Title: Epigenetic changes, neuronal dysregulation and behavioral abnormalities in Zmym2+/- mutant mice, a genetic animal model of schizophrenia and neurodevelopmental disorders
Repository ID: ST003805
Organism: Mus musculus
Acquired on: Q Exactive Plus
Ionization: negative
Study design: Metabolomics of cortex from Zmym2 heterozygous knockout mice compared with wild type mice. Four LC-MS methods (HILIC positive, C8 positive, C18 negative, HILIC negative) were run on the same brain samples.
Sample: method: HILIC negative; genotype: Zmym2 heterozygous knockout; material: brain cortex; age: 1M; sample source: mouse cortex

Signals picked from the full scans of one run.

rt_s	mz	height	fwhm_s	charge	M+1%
164	239.078	1.0e7	11	-	-
164	161.046	2.1e7	11	-	-
164	125.025	2.6e6	5	-	-
165	124.999	2.2e6	3	-	-
165	99.009	1.6e6	3	-	-
166	88.040	6.1e7	2	-	-
166	124.999	2.3e6	1	-	-
166	123.992	2.1e6	5	-	-
166	130.062	2.4e7	11	-	-
168	124.999	2.2e6	2	-	-
169	524.278	1.2e7	4	1	29
169	500.279	5.9e6	4	1	27
169	480.310	3.3e6	4	1	28
169	478.294	2.7e6	5	1	29
169	123.992	2.3e6	2	-	-
169	88.040	6.8e7	4	1	3
171	265.148	8.2e6	3	1	12
171	112.052	4.0e6	9	-	-
171	124.999	2.4e6	3	-	-
171	452.279	2.1e6	5	-	-
171	88.040	7.7e7	3	1	3
171	116.072	7.9e6	2	-	-
171	123.992	2.3e6	2	-	-
172	124.999	2.5e6	2	-	-
173	88.040	6.4e7	1	-	-
174	123.992	2.5e6	3	-	-
174	88.040	5.4e7	2	-	-
174	154.948	3.8e6	2	-	-
175	283.114	7.7e6	19	-	-
175	124.999	2.7e6	2	-	-
175	88.040	3.4e7	3	1	0
176	116.072	2.8e7	6	1	6
177	124.999	3.1e6	2	-	-
177	123.992	2.6e6	2	-	-
179	124.999	3.0e6	4	-	-
179	123.992	2.6e6	1	-	-
179	175.043	1.3e7	23	-	-
179	88.040	1.0e7	3	-	-
180	154.948	8.9e6	11	-	-
180	123.992	2.9e6	1	-	-
180	168.963	2.0e6	12	1	2
181	123.992	3.3e6	1	-	-
182	186.974	3.2e6	11	-	-
182	155.010	1.8e6	19	-	-
182	183.024	1.5e6	26	-	-
182	172.958	8.1e6	11	-	-
182	182.021	2.4e7	26	-	-
182	139.015	1.5e7	165	1	6
185	483.117	3.6e6	9	1	18
185	331.265	1.7e7	4	-	-
185	282.085	8.2e6	6	1	11
186	128.035	1.7e6	4	1	10
186	283.244	6.6e6	4	1	22
186	332.268	4.2e6	4	1	14
186	327.233	1.6e8	4	1	24
186	309.280	9.7e6	4	1	21
186	329.249	5.2e6	4	1	29
187	423.096	2.8e6	6	-	-
187	303.233	5.2e8	4	1	22
187	307.265	4.1e6	4	1	21
187	385.237	2.5e6	4	1	23
187	302.720	1.9e6	4	1	24
188	305.249	1.4e7	4	1	22
188	114.056	8.6e6	1	-	-
188	301.218	2.6e6	3	-	-
188	259.243	1.8e6	4	-	-
188	283.264	1.4e8	4	1	19
189	281.249	2.7e8	4	-	-
189	114.056	9.0e6	3	1	7
189	92.025	4.2e6	2	-	-
189	123.991	1.6e6	3	-	-
190	282.252	5.2e7	4	1	9
190	148.044	5.5e6	5	1	7
190	279.233	3.0e7	4	1	19
190	269.249	2.4e6	4	1	19
191	136.028	2.9e6	3	1	7
192	255.233	2.5e8	4	1	17
192	135.031	2.1e8	5	1	5
192	253.218	2.4e7	4	1	17
192	92.025	1.1e7	3	1	4
192	114.056	5.9e6	2	-	-
192	147.045	3.5e6	2	-	-
192	136.028	2.5e6	3	-	-
193	210.008	4.8e6	4	1	5
193	293.052	3.8e6	7	1	12
193	164.072	2.5e7	5	1	9
193	147.045	4.3e6	1	1	9
194	123.991	2.3e6	4	-	-
194	248.973	1.1e7	29	-	-
194	319.228	1.6e6	4	1	25
195	227.202	4.5e6	4	1	18
195	123.992	2.4e6	3	-	-
197	124.999	2.9e6	5	-	-
197	293.176	1.5e6	5	1	20
197	139.015	1.1e7	23	-	-
197	154.948	9.0e6	10	-	-
198	168.963	1.8e6	17	-	-
198	173.093	1.8e6	5	1	9
198	172.958	8.6e6	17	-	-
198	186.974	3.0e6	17	-	-
198	124.999	2.8e6	3	-	-
199	88.040	9.5e6	2	-	-
199	123.992	2.2e6	1	-	-
201	124.999	2.6e6	3	-	-
202	88.040	2.1e7	1	1	3
202	88.040	2.3e7	2	1	3
203	271.062	3.8e6	6	1	12
203	469.101	1.7e6	6	1	17
203	267.074	1.0e8	6	1	11
203	557.138	1.8e6	6	1	21
203	124.999	2.4e6	7	-	-
204	88.040	2.0e7	2	-	-
206	154.948	7.9e6	6	1	0
206	166.018	6.2e6	4	1	5
207	203.083	4.0e6	4	-	-
210	146.966	1.8e6	3	-	-
210	124.999	1.9e6	2	-	-
211	146.966	1.8e6	1	-	-
212	123.992	1.7e6	2	1	4
212	103.004	2.7e6	6	1	3
212	75.009	1.9e6	6	-	-
213	117.056	2.7e6	4	1	5
213	124.999	2.0e6	6	-	-
213	123.992	1.6e6	3	-	-
213	178.018	4.2e6	3	1	5
214	154.948	7.7e6	6	-	-
214	103.040	2.0e6	2	-	-
215	79.957	2.9e6	2	-	-
215	103.040	2.4e6	2	1	5
216	139.985	2.0e6	4	-	-
216	145.062	2.8e6	1	-	-
216	118.051	2.5e6	2	-	-
217	124.002	1.6e6	4	-	-
218	124.991	1.9e7	4	1	2
218	94.981	1.5e6	6	-	-
218	118.051	4.1e6	2	-	-
219	127.051	4.2e6	2	-	-
219	128.035	1.8e6	2	-	-
219	118.051	3.7e6	3	-	-
219	74.025	1.7e6	4	-	-
220	79.957	2.1e7	3	-	-
220	124.007	4.8e8	5	1	0
220	249.022	8.1e6	4	1	4
220	125.007	3.4e6	6	-	-
220	499.052	1.8e6	4	1	11
220	125.004	1.6e6	5	-	-
220	106.981	1.6e6	4	-	-
221	125.011	1.0e7	6	-	-
221	71.014	3.3e6	2	1	5
221	128.035	6.4e6	2	-	-
221	106.981	1.6e6	1	-	-
221	145.062	6.9e7	2	-	-
221	89.024	3.0e6	2	-	-
222	79.957	2.1e7	4	-	-
222	124.003	2.5e6	3	-	-
222	106.981	1.6e6	2	-	-
223	124.004	1.8e6	2	-	-
223	128.035	1.2e7	4	-	-
223	145.062	1.1e8	4	1	5
223	127.051	2.8e7	5	1	6
223	89.024	2.0e7	2	-	-
223	101.072	2.4e6	3	-	-
223	125.036	1.7e6	3	-	-
224	180.067	7.2e6	4	-	-
224	109.041	4.6e6	5	-	-
225	89.024	4.8e7	2	1	3
225	102.056	2.2e6	2	-	-
226	271.004	2.9e6	13	-	-
227	89.024	1.2e8	2	-	-
227	232.925	6.7e6	2	-	-
227	208.935	2.9e6	7	-	-
228	322.115	5.7e6	3	1	13
229	89.024	2.3e8	2	-	-
229	91.029	1.7e6	2	-	-
229	298.990	2.7e6	4	1	10
230	187.042	2.0e7	4	1	7
230	221.013	2.0e7	4	1	5
230	124.007	9.1e6	1	-	-
230	87.009	2.4e6	5	-	-
230	89.024	2.5e8	2	1	3
230	102.056	1.3e7	9	1	4
230	186.046	4.6e6	4	1	8
231	88.040	3.2e6	2	-	-
231	335.080	3.3e6	5	-	-
232	468.327	4.7e7	4	1	28
232	467.321	2.1e6	4	-	-
232	128.035	8.0e7	2	-	-
232	74.025	3.2e6	4	-	-
232	189.041	3.4e6	4	1	10
233	145.062	5.2e6	2	-	-
233	92.928	1.6e6	5	-	-
233	218.104	6.3e7	4	1	10
233	88.040	5.8e6	3	1	4
233	146.082	3.5e6	4	1	7
233	185.022	2.0e6	4	1	5
233	131.046	2.6e6	1	1	5
233	74.025	3.4e6	1	1	3
234	126.020	1.8e6	4	1	7
234	128.035	9.6e7	2	-	-
234	74.025	2.9e6	1	1	4
235	232.925	6.9e6	2	-	-
235	128.035	1.3e8	2	1	5
235	88.040	2.5e6	1	-	-
235	74.025	2.2e6	1	-	-
237	182.021	8.4e6	59	-	-
238	89.024	8.6e6	1	-	-
238	139.015	5.7e6	59	1	6
238	124.007	1.7e6	2	-	-
238	187.073	1.6e6	8	1	8
238	146.046	1.6e6	2	1	7
239	129.019	6.3e6	4	1	6
239	119.035	3.0e6	3	1	4
240	104.035	8.9e6	2	-	-
241	214.049	2.8e6	6	1	6
241	128.035	1.5e6	3	-	-
242	74.025	3.8e6	5	-	-
243	104.035	1.3e7	4	1	3
244	141.017	1.8e6	2	-	-
246	105.019	2.1e6	2	-	-
248	105.019	4.5e6	2	-	-
248	154.948	8.0e6	19	-	-
248	245.043	3.0e6	4	-	-
249	105.019	6.8e6	3	1	3
250	135.030	2.5e7	3	-	-
250	103.004	9.9e6	2	-	-
251	103.004	1.2e7	2	1	3
251	163.025	6.6e6	5	-	-
253	75.009	9.6e6	2	1	2
253	451.091	1.8e6	16	1	16
254	135.030	9.8e7	2	-	-
255	75.009	1.5e7	1	1	3
255	75.009	1.5e7	2	1	3
255	135.030	1.4e8	2	-	-
256	75.009	1.7e7	2	1	3
257	293.049	1.2e7	4	1	9
257	137.034	1.5e6	7	1	5
257	136.033	6.4e6	6	-	-
257	220.008	5.6e6	8	1	5
258	154.948	4.3e6	2	-	-
261	308.099	2.2e6	9	1	13
263	175.043	9.0e6	11	-	-
264	168.963	1.7e6	9	-	-
264	186.974	2.8e6	10	-	-
264	131.083	2.0e6	9	-	-
264	172.958	8.9e6	11	-	-
264	154.948	9.0e6	10	-	-
265	173.105	2.8e6	9	1	7
270	239.115	7.8e6	6	1	10
271	273.038	4.3e7	7	1	8
271	89.024	1.9e6	2	-	-
273	195.051	1.7e6	8	-	-
273	145.014	5.4e6	6	1	6
273	173.009	4.8e6	7	1	7
275	154.948	9.3e6	4	1	0
276	172.958	9.1e6	17	-	-
276	225.100	4.3e6	5	-	-
276	186.974	2.9e6	11	-	-
276	141.017	1.5e7	36	1	4
276	154.948	9.1e6	12	-	-
276	207.070	2.5e6	14	1	7
276	168.963	1.5e6	11	-	-
280	89.024	2.0e6	2	-	-
282	151.026	4.1e7	6	-	-
284	89.024	1.7e6	10	-	-
284	151.026	4.3e7	2	-	-
285	151.026	4.5e7	1	-	-
286	87.009	2.2e6	3	1	4
286	175.025	2.7e7	6	1	7
286	115.004	8.1e6	6	1	4
287	151.026	5.0e7	1	-	-
288	151.026	6.1e7	1	-	-
289	151.026	6.7e7	3	1	6
299	173.009	8.8e6	11	-	-
299	142.999	2.3e6	9	1	5
301	146.046	3.2e7	1	-	-
301	102.056	1.1e7	1	-	-
302	102.056	3.1e7	1	-	-
302	88.040	6.6e6	1	-	-
302	115.004	2.2e6	1	-	-
304	102.056	4.7e7	1	-	-
304	168.028	7.1e6	7	1	6
304	337.063	2.1e6	5	-	-
304	88.040	1.9e7	2	-	-
304	315.081	5.0e6	5	-	-
304	114.020	2.2e6	2	-	-
305	146.046	1.7e8	4	1	6
305	102.056	5.6e7	3	1	4
305	128.035	5.5e7	5	1	6
306	71.014	1.9e6	3	-	-
306	132.030	1.1e8	2	1	0
306	301.066	4.6e6	5	1	11
307	88.040	4.5e7	3	-	-
307	129.039	2.8e6	3	-	-
307	132.030	1.3e8	3	1	0
307	115.004	1.6e7	5	1	4
307	133.034	5.3e6	5	1	3
307	114.020	5.3e6	4	-	-
307	71.014	2.0e6	3	1	4
307	88.040	5.1e7	3	1	0
308	287.050	3.5e6	4	1	11
312	141.017	3.5e6	41	-	-
313	145.098	3.5e6	3	-	-
314	145.098	4.1e6	8	1	6
317	154.948	4.2e6	8	1	0
319	98.972	3.7e6	3	-	-
322	145.098	1.9e6	2	-	-
323	98.972	5.2e6	8	-	-
351	445.054	1.5e6	5	1	12
359	141.017	1.8e6	28	-	-
360	154.948	6.2e6	42	-	-
363	168.043	5.5e6	12	1	4
369	76.970	1.5e6	5	-	-
377	154.948	6.9e6	30	-	-
380	172.958	8.0e6	79	-	-
385	76.970	1.6e6	4	-	-
385	88.040	1.6e6	2	-	-
387	78.959	4.5e6	2	-	-
388	76.970	1.6e6	8	-	-
388	88.040	1.5e7	2	-	-
388	78.959	6.8e6	1	-	-
388	156.030	3.9e6	2	-	-
389	188.057	4.5e6	4	1	8
389	156.030	7.1e6	1	-	-
390	78.959	8.9e6	4	-	-
390	140.012	8.8e6	6	1	9
390	131.054	2.3e6	2	-	-
391	176.045	1.8e6	3	-	-
391	71.014	1.8e6	2	-	-
391	132.030	1.8e6	2	-	-
391	78.959	7.0e6	2	-	-
392	131.054	3.2e6	2	-	-
392	174.033	2.0e6	3	-	-
393	71.014	2.4e6	1	-	-
393	112.040	7.9e6	4	-	-
395	174.041	3.8e8	7	1	7
395	130.051	9.4e7	7	1	6
395	88.040	5.1e7	7	1	3
395	114.020	3.1e7	7	1	5
395	115.004	2.2e7	6	-	-
395	156.030	1.9e7	6	-	-
395	132.030	2.9e6	4	-	-
395	173.818	1.7e6	7	1	9
395	71.014	2.8e6	2	-	-
395	96.993	2.1e6	4	-	-
396	96.993	1.6e6	2	-	-
397	147.030	1.9e6	1	-	-
397	161.046	1.7e6	8	-	-
399	117.019	2.1e6	2	-	-
399	147.030	8.9e6	4	1	6
399	129.019	7.8e6	4	1	6
400	117.019	3.7e6	2	-	-
401	133.014	2.1e7	2	-	-
401	73.030	2.4e6	3	-	-
401	117.019	4.8e6	3	1	4
401	89.024	2.6e6	3	-	-
402	71.014	3.0e6	2	-	-
403	133.014	5.9e7	2	-	-
403	115.004	3.3e7	2	-	-
403	135.030	4.1e6	6	1	4
404	89.024	5.3e6	3	-	-
405	72.993	2.5e6	5	-	-
406	89.024	6.5e6	2	1	3
406	133.014	1.1e8	4	1	5
406	115.004	6.2e7	5	1	4
406	71.014	6.8e6	4	1	4
408	116.007	2.5e6	2	-	-
409	71.014	4.2e6	2	-	-
412	156.991	2.7e6	13	-	-
414	156.991	2.8e6	1	-	-
416	156.991	3.1e6	2	-	-
419	156.991	3.3e6	4	-	-
420	156.991	3.3e6	2	-	-
422	156.991	3.4e6	1	-	-
425	156.991	3.3e6	7	-	-
428	96.970	2.2e6	5	-	-
429	78.959	1.8e6	3	-	-
430	78.959	2.8e6	1	-	-
430	156.991	3.1e6	2	-	-
430	96.960	2.2e6	2	-	-
432	78.959	6.4e6	2	-	-
432	96.960	3.4e6	2	-	-
433	78.959	8.0e6	3	-	-
433	88.988	1.5e6	3	1	2
433	110.985	3.3e6	5	-	-
433	78.959	8.5e6	3	-	-
434	96.960	3.0e6	2	-	-
434	96.970	1.5e6	3	-	-
435	259.023	5.1e6	11	1	7
438	156.991	3.3e6	4	-	-
446	156.991	3.1e6	4	-	-
449	121.030	2.8e6	6	-	-
450	156.991	2.8e6	3	-	-
470	154.948	8.1e6	64	-	-
470	232.925	1.5e6	40	-	-
473	78.959	3.6e6	2	-	-
474	78.959	5.8e6	1	-	-
475	78.959	7.8e6	1	-	-
476	78.959	2.3e7	2	-	-
477	96.970	1.6e7	3	-	-
478	88.988	1.9e6	4	-	-
